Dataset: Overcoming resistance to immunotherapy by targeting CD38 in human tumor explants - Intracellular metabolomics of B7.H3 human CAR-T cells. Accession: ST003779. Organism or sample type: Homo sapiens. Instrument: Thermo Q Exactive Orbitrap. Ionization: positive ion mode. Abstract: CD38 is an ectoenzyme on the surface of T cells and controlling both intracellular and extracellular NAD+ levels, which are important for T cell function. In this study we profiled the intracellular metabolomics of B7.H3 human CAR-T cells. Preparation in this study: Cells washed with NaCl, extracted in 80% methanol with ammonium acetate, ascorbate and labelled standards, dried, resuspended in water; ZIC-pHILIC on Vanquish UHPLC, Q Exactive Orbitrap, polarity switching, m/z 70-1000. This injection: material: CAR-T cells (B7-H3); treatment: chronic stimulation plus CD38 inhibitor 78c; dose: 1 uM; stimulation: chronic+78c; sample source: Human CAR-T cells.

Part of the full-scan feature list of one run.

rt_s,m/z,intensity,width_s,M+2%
675,181.009,1.4e6,40,-
675,231.011,9.0e5,14,-
675,369.101,7.3e5,10,-
675,291.083,6.4e5,12,-
675,362.070,5.8e5,14,-
675,366.097,4.6e5,10,-
675,387.065,3.2e5,19,-
675,706.514,3.0e5,26,-
675,484.129,2.6e5,15,-
676,291.130,4.4e5,10,-
677,292.114,5.4e5,23,-
677,317.062,4.8e5,12,-
677,321.093,4.3e5,20,-
677,112.087,4.2e5,36,-
678,356.967,3.1e5,43,-
682,207.062,5.0e5,19,-
682,335.072,4.6e5,14,-
683,203.151,1.8e6,15,-
683,258.061,8.2e5,12,-
683,123.056,6.0e5,34,-
688,434.107,9.2e5,11,10
688,247.056,7.7e5,11,-
688,431.103,3.0e5,12,-
689,276.119,3.8e5,15,-
689,274.975,3.1e5,37,-
691,277.103,1.0e6,11,-
691,242.642,6.5e5,15,-
692,621.195,9.8e5,39,-
692,710.509,6.6e5,35,-
692,411.112,4.8e5,18,-
692,273.072,3.8e5,14,-
692,408.108,2.5e5,18,-
695,229.046,4.9e5,20,-
699,828.091,1.3e6,40,-
699,346.089,3.0e5,18,-
699,251.028,2.9e5,20,-
699,263.088,2.8e5,11,-
701,145.061,2.1e6,21,-
701,828.425,9.2e5,39,-
701,499.226,3.5e5,13,-
702,710.222,2.1e6,35,-
702,709.793,2.0e6,40,-
702,621.320,1.5e6,40,-
702,621.445,1.4e6,36,-
702,710.366,1.4e6,39,-
702,621.571,1.1e6,39,-
702,827.924,9.8e5,40,-
702,709.650,8.3e5,32,-
702,621.696,5.5e5,34,-
702,827.757,3.7e5,43,-
703,621.069,4.7e5,21,-
703,621.821,3.9e5,39,-
707,128.954,5.3e5,28,-
707,311.113,4.6e5,14,-
707,828.759,2.9e5,26,-
707,712.364,2.6e5,34,-
708,293.102,1.8e6,15,-
709,386.081,4.9e5,11,-
709,309.166,3.2e5,18,-
711,364.099,1.9e6,13,-
714,369.055,1.3e6,12,-
714,712.221,3.4e5,35,-
715,257.077,3.6e5,13,-
716,195.077,4.4e5,14,-
717,267.119,3.9e5,19,-
717,641.150,3.8e5,13,-
717,712.078,3.1e5,33,-
717,329.060,3.0e5,11,-
718,310.087,1.6e6,9,-
718,123.041,1.5e6,15,15
718,195.025,7.7e5,11,-
718,172.024,7.3e5,12,-
718,616.164,6.2e5,11,27
718,613.160,5.6e5,12,14
718,265.103,5.5e5,83,-
718,502.004,3.3e5,14,-
718,308.585,2.9e5,9,-
718,289.067,2.7e5,9,-
718,141.051,2.6e5,14,-
718,156.991,2.4e5,11,-
719,164.067,7.4e5,18,16
719,484.977,4.2e5,14,-
719,153.994,3.8e5,12,-
719,247.056,3.1e5,16,-
719,265.067,2.7e5,9,-
719,207.098,2.3e5,22,-
722,319.078,5.7e5,12,-
726,164.103,8.1e5,26,-
726,156.949,4.5e5,21,-
726,134.967,3.8e5,18,-
726,444.032,3.0e5,13,-
731,201.040,5.4e5,14,-
731,340.124,2.3e5,17,-
732,189.160,1.3e6,14,-
732,317.048,5.4e5,14,-
732,284.197,4.9e5,353,-
732,164.921,4.4e5,12,-
734,142.939,4.5e5,11,-
738,235.093,2.0e6,19,-
738,215.017,4.0e5,12,-
